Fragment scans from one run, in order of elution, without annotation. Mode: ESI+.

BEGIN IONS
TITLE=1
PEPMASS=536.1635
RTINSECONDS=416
536.1639 100
281.0503 92
503.1059 41
415.0371 31
519.1358 28
299.0611 23
326.9669 18
341.0173 11
147.0647 8
149.0449 7
221.0828 6
265.0190 5
END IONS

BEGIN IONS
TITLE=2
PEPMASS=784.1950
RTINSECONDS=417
184.0723 100
185.0754 7
END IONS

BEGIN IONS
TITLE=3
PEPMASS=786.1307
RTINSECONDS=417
184.0730 100
768.5583 5
END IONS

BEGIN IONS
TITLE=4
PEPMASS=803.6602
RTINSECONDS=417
803.6556 100
184.0733 29
786.5978 24
745.6015 3
743.5514 2
787.6241 1
662.5704 1
END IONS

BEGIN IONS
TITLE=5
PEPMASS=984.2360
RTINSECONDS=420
984.2330 100
949.2026 16
355.0695 12
653.1187 11
579.1105 9
489.0690 9
727.1399 9
281.0522 8
371.0954 7
445.1197 6
415.0327 6
429.0909 6
475.0077 5
563.0789 5
503.1053 4
341.0213 4
637.1143 4
579.0883 4
489.0464 3
297.0834 3
933.1478 3
400.9826 2
637.0755 2
949.1656 2
563.0602 2
299.0512 2
711.0952 2
147.0662 2
653.1459 2
549.0209 2
519.1378 2
447.1126 1
359.0368 1
315.0983 1
505.0679 1
267.0053 1
END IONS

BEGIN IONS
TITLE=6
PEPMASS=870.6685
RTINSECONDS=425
812.6136 100
870.6647 20
184.0731 12
END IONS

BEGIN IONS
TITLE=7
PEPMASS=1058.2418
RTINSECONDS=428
1058.2567 100
355.0681 14
1023.2184 13
579.0999 8
653.1248 8
371.0986 7
727.1432 7
563.0679 7
489.0507 6
429.0867 6
445.1228 6
785.1238 5
637.0915 5
281.0519 5
415.0320 4
221.0869 3
505.0984 3
782.0953 3
400.9935 3
341.0154 3
475.0001 2
503.1023 2
711.1255 2
297.0844 2
519.1323 1
389.1190 1
299.0655 1
801.1472 1
782.5742 1
549.0253 1
801.1638 1
295.0900 1
359.0255 1
781.5950 1
563.1017 1
711.0849 1
END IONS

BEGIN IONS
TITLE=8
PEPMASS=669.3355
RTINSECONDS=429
669.3416 100
264.2666 19
295.3070 9
END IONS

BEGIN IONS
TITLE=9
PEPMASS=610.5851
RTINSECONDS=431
610.5899 100
575.4913 52
59.0636 25
400.9826 22
575.5161 22
338.2767 22
339.2812 17
593.5151 17
313.2604 16
574.4929 13
311.2482 12
337.2591 10
312.2557 10
311.2639 7
534.5289 6
313.2765 5
338.2668 4
END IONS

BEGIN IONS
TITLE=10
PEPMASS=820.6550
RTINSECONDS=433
184.0726 100
762.5994 64
761.5355 5
END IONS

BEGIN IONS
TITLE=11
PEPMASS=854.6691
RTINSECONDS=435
796.6171 100
854.6630 26
184.0731 18
357.0795 4
END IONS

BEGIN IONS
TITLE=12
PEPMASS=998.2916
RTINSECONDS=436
998.2798 100
371.0995 84
429.0862 64
445.1178 63
355.0683 62
963.2458 47
503.1046 39
281.0499 23
341.0166 22
519.1358 14
297.0810 8
299.0603 7
223.0622 7
266.9976 6
415.0345 6
359.0273 6
221.0828 5
947.2137 4
725.1589 4
741.1899 4
END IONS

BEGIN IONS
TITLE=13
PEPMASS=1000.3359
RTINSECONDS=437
965.2502 100
371.1007 98
355.0690 80
429.0875 59
445.1188 56
373.0983 55
372.1013 48
431.0861 46
357.0671 45
447.1172 44
356.0699 44
430.0886 37
446.1202 34
505.1039 30
281.0503 27
503.1064 26
341.0172 24
504.1065 18
343.0143 13
342.0176 12
299.0611 11
223.0626 10
521.1362 10
297.0822 10
283.0486 10
282.0500 10
519.1373 9
266.9986 7
520.1362 6
359.0266 6
949.2142 6
221.0831 6
997.0719 5
415.0355 5
743.1897 5
727.1638 5
END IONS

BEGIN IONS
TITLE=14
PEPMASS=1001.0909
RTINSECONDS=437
966.2535 100
355.0694 84
371.1008 73
356.0711 64
372.1016 62
357.0676 61
431.0861 54
430.0905 53
373.0981 53
429.0887 48
446.1199 42
447.1199 41
445.1214 32
281.0508 28
505.1064 27
341.0171 25
374.0996 24
504.1080 24
432.0842 22
358.0684 21
343.0176 20
448.1182 19
342.0186 19
506.1007 16
282.0500 16
503.1085 15
266.9996 14
965.2536 14
283.0497 11
299.0666 11
950.2043 9
223.0639 9
521.1399 9
520.1378 9
344.0180 7
285.0096 7
END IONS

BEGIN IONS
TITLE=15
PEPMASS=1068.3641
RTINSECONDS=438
1068.3618 100
88.1121 12
883.0934 4
417.1155 2
END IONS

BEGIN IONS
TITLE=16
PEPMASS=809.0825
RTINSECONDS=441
184.0724 100
749.5596 74
788.6097 64
625.5734 47
789.6229 20
785.6385 10
667.5670 8
748.5679 6
783.6476 5
580.5570 5
580.5260 5
721.5616 5
806.0605 4
END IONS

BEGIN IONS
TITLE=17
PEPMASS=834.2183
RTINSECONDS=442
834.2167 100
355.0695 46
371.1006 45
445.1190 29
429.0874 23
341.0173 13
281.0505 11
223.0630 5
266.9985 5
297.0818 4
299.0616 3
359.0282 3
774.5759 3
650.5803 3
447.0975 3
519.1371 3
503.1053 2
END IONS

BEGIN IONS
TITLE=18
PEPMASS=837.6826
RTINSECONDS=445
837.6765 100
184.0725 22
356.0700 5
357.0691 4
355.0712 3
372.1005 3
373.1010 3
374.1028 2
778.5379 2
371.0989 2
358.0686 2
445.1194 2
447.1180 2
430.0854 2
282.0494 2
281.0561 1
283.0475 1
448.1138 1
431.0800 1
223.0619 1
446.1217 1
343.0117 1
267.0028 1
432.0872 1
301.0581 1
END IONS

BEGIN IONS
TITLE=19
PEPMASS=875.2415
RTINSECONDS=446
184.0727 100
875.2465 63
816.6483 54
773.6472 19
59.0627 18
787.6061 16
185.0802 9
125.0045 5
815.6159 4
808.6779 4
691.5725 4
END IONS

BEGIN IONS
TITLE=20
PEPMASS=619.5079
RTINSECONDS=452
619.5067 100
563.4420 17
297.1489 16
507.3829 5
241.0841 2
299.1629 2
413.3368 1
353.2092 1
507.4063 1
269.1634 1
395.2599 1
339.1873 1
END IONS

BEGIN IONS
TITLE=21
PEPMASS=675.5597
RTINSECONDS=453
675.5648 100
59.0609 36
59.0652 11
END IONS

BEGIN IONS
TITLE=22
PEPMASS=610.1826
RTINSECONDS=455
610.1805 100
355.0689 56
221.0847 11
281.0516 10
266.9984 9
400.9853 9
575.4981 5
415.0399 5
311.2671 3
489.0633 3
299.0644 3
285.0078 2
END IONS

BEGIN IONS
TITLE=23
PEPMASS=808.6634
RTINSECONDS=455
790.6561 100
808.6615 45
184.0736 39
628.5938 37
628.6191 25
790.6225 24
749.5114 22
262.2509 17
264.2689 16
610.6040 14
610.5822 9
625.5321 8
646.6270 7
603.5372 7
598.5620 6
667.5956 6
750.6243 5
749.5746 5
800.6786 4
END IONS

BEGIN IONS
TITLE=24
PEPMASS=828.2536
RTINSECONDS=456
184.0718 100
828.2528 24
429.0893 18
125.0000 13
355.0731 13
186.0832 10
185.0720 10
341.0134 6
355.0636 5
END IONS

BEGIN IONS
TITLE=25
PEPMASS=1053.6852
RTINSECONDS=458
1053.6830 100
219.1742 42
1036.6655 13
211.1329 7
498.2595 7
780.4673 6
724.3859 5
696.4208 5
442.1949 4
582.3149 4
836.5515 3
800.5007 3
183.1368 3
328.1445 3
752.4460 2
369.2522 2
271.1564 2
836.4927 2
762.4371 2
980.5858 2
924.5205 2
888.4833 2
876.5803 2
163.1099 2
562.2785 2
808.5048 2
794.3970 2
782.4017 2
END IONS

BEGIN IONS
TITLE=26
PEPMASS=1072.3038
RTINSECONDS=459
1072.3021 100
371.1004 59
445.1193 53
355.0694 49
1037.2676 48
429.0876 45
503.1064 28
281.0509 17
341.0175 15
519.1378 13
577.1245 9
297.0824 6
299.0613 6
1021.2376 5
415.0362 5
221.0841 5
359.0278 5
223.0635 5
266.9984 4
815.2133 4
799.1821 4
1068.8533 3
295.1028 3
593.1566 3
END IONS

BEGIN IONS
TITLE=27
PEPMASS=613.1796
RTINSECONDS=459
577.5024 100
357.0714 84
358.0707 79
356.0784 61
355.0709 49
403.9902 43
282.0590 36
356.0667 29
223.0787 21
267.9982 20
266.9953 15
578.5118 15
222.0715 14
147.0670 11
314.2892 11
313.2417 11
283.0364 10
268.9973 10
269.0111 10
338.2729 6
239.0933 5
END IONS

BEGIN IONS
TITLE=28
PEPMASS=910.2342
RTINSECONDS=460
910.2345 100
373.1062 23
371.1030 21
431.0746 10
655.1360 10
281.0505 10
356.0675 9
355.0677 9
851.6784 9
283.0424 5
372.0957 5
447.1356 4
445.1264 4
355.1015 4
END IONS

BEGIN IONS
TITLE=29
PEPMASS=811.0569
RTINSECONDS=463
751.5768 100
627.5911 67
184.0741 21
626.5891 11
808.0035 7
750.5712 4
630.6171 4
END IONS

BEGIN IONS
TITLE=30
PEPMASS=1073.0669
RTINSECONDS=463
355.0689 100
371.0999 86
1038.2673 82
429.0863 56
445.1178 52
356.0695 47
372.1002 40
446.1189 35
430.0876 34
281.0495 24
341.0171 23
503.1058 23
504.1063 18
342.0160 11
519.1355 10
266.9980 9
1022.2378 8
520.1354 7
282.0507 7
221.0835 7
299.0612 7
577.1202 7
359.0286 7
297.0819 6
223.0616 6
415.0335 5
578.1280 5
1037.2771 4
END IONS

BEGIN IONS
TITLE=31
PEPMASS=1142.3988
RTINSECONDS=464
1142.3945 100
833.1593 55
832.6550 43
88.1121 32
1107.2953 13
1107.2736 8
1077.2338 5
429.0836 3
371.9308 3
END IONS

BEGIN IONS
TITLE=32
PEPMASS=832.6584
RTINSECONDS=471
832.6602 100
649.5106 11
670.6394 9
803.1099 7
184.0703 5
815.6709 5
630.6191 5
792.5555 5
774.6411 4
691.5936 4
612.6073 4
517.8610 3
349.2412 2
774.6140 2
387.2822 2
630.5934 2
86.0983 1
END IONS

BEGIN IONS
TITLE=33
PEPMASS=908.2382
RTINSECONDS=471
908.2349 100
371.1000 36
355.0696 33
445.1179 24
429.0858 17
341.0166 10
281.0507 8
519.1369 4
297.0818 3
503.1066 3
266.9977 3
299.0613 3
223.0636 3
359.0288 2
521.1166 2
END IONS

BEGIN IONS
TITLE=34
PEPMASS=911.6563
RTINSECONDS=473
911.6490 100
355.0702 67
356.0704 66
372.1015 63
357.0686 60
371.1006 59
373.0987 54
447.1163 40
446.1214 39
358.0686 32
430.0879 32
431.0861 31
448.1163 30
374.0994 27
281.0500 26
445.1187 26
341.0192 24
342.0187 22
429.0884 21
432.0865 20
343.0148 19
282.0512 16
283.0491 14
267.0002 13
299.0630 12
223.0638 11
344.0140 10
268.9957 9
297.0837 8
267.9988 8
521.1369 8
522.1315 7
300.0639 6
360.0325 6
853.6805 6
225.0536 6
END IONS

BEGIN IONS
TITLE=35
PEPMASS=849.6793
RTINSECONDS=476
849.6712 100
790.6071 17
666.6144 9
355.0692 8
371.0999 7
372.1039 7
356.0679 5
446.1196 4
445.1197 4
429.0885 3
184.0736 3
430.0895 3
341.0185 3
281.0516 2
267.9995 2
504.1085 1
520.1309 1
297.0836 1
299.0647 1
342.0119 1
223.0619 1
282.0606 1
372.1247 1
593.1576 1
846.9496 1
END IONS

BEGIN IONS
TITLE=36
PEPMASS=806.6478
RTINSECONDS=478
806.6443 100
184.0715 49
361.2737 31
446.3257 14
804.0851 12
387.2931 12
665.6032 11
747.6181 9
414.2700 9
623.4953 8
186.0734 7
END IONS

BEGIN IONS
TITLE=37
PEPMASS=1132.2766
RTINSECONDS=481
355.0670 100
429.0853 83
503.1060 49
371.0992 37
637.0907 34
445.1219 33
341.0223 29
653.1202 26
1097.2289 25
281.0508 24
489.0501 24
537.3830 23
400.9825 23
834.6708 20
834.1751 19
415.0343 18
1095.2482 18
835.1729 15
221.0824 14
549.0193 13
859.1525 11
295.1040 10
359.0377 9
727.1405 9
1081.2145 8
431.1169 7
711.1233 7
875.1812 7
821.6636 7
519.1483 7
577.1167 7
489.0665 7
1115.3087 6
577.1002 6
563.0574 6
919.0829 5
END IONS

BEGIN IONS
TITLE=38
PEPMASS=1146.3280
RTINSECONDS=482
1146.3186 100
1111.2841 60
371.1000 53
445.1185 53
429.0868 48
355.0689 46
503.1061 31
281.0512 17
519.1378 17
341.0175 16
577.1239 9
1095.2532 8
297.0824 7
299.0616 7
221.0842 7
415.0361 6
651.1414 6
359.0276 6
266.9990 5
1142.6326 5
889.2301 5
223.0634 4
741.1917 4
873.1970 4
295.1031 4
369.1212 3
593.1563 3
815.2130 2
END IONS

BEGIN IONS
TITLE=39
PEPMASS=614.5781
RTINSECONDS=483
579.5253 100
340.2946 21
314.2770 20
578.5187 17
341.2950 17
315.2814 13
339.2899 12
313.2731 9
577.6670 4
END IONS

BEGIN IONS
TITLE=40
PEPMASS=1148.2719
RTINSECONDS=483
1113.2830 100
371.1006 71
355.0691 61
429.0873 58
445.1191 56
372.1021 41
373.0990 38
430.0895 36
431.0861 36
356.0703 36
447.1174 35
446.1205 33
357.0675 33
503.1059 23
281.0506 22
341.0175 20
505.1044 18
504.1068 15
1097.2527 13
519.1375 12
521.1351 9
342.0182 9
299.0628 9
282.0513 9
297.0827 8
343.0153 8
221.0841 8
1144.6243 8
520.1373 8
266.9986 7
223.0637 7
283.0482 6
579.1234 6
359.0273 6
891.2272 6
577.1232 6
END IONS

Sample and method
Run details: run type: pooled QC
Data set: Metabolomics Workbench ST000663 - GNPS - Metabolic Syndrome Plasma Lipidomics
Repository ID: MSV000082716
